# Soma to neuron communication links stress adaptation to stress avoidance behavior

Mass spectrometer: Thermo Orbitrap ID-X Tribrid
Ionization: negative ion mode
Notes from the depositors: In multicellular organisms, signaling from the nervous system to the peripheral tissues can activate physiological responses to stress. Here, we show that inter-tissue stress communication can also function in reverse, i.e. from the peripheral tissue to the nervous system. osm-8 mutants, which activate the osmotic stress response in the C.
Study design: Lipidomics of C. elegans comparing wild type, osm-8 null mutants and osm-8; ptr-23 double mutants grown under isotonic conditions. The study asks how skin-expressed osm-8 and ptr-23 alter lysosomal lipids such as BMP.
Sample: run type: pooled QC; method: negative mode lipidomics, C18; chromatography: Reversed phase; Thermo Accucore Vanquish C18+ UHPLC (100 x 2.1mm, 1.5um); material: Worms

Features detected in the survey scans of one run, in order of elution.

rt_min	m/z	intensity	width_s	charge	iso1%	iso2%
3.55	944.5486	1.1e5	41	-	-	-
3.55	576.3301	9.7e4	8	-	-	-
3.55	273.1707	6.7e4	355	-	-	-
3.55	415.3061	6.7e4	30	-	-	-
3.57	451.2005	4.6e5	6	-	-	-
3.57	391.1793	3.5e5	8	-	-	-
3.57	313.2383	2.5e5	27	1	34	-
3.57	372.2751	2.5e5	8	-	-	-
3.57	301.2005	2.1e5	9	-	-	-
3.57	487.3272	1.8e5	9	-	-	-
3.57	722.4244	1.8e5	8	-	-	-
3.57	385.2591	1.5e5	24	-	-	-
3.57	474.2860	1.4e5	30	-	-	-
3.57	427.3424	1.4e5	30	-	-	-
3.57	357.2278	1.3e5	37	-	-	-
3.57	329.2332	1.3e5	62	-	-	-
3.57	441.3217	1.2e5	29	-	-	-
3.57	455.3374	1.1e5	47	-	-	-
3.57	451.3424	1.0e5	32	-	-	-
3.57	924.5224	9.6e4	29	-	-	-
3.57	731.4329	9.6e4	14	-	-	-
3.57	369.1915	9.5e4	78	-	-	-
3.57	567.4627	9.2e4	59	-	-	-
3.57	323.2590	8.7e4	26	-	-	-
3.57	413.2540	8.6e4	30	-	-	-
3.57	295.1186	7.6e4	27	-	-	-
3.57	316.1480	7.2e4	99	-	-	-
3.57	828.4655	6.4e4	21	-	-	-
3.57	455.3010	6.4e4	37	-	-	-
3.57	257.2120	5.9e4	23	-	-	-
3.57	515.3221	5.8e4	24	-	-	-
3.60	327.2538	3.3e5	32	-	-	-
3.60	467.3738	2.5e5	47	-	-	-
3.60	648.3875	2.3e5	12	-	-	-
3.60	425.3268	2.3e5	30	1	29	-
3.60	383.2798	2.0e5	43	-	-	-
3.60	305.1604	1.8e5	64	-	-	-
3.60	663.3575	1.8e5	6	-	-	-
3.60	660.3873	1.7e5	8	-	-	-
3.60	469.3531	1.7e5	32	-	-	-
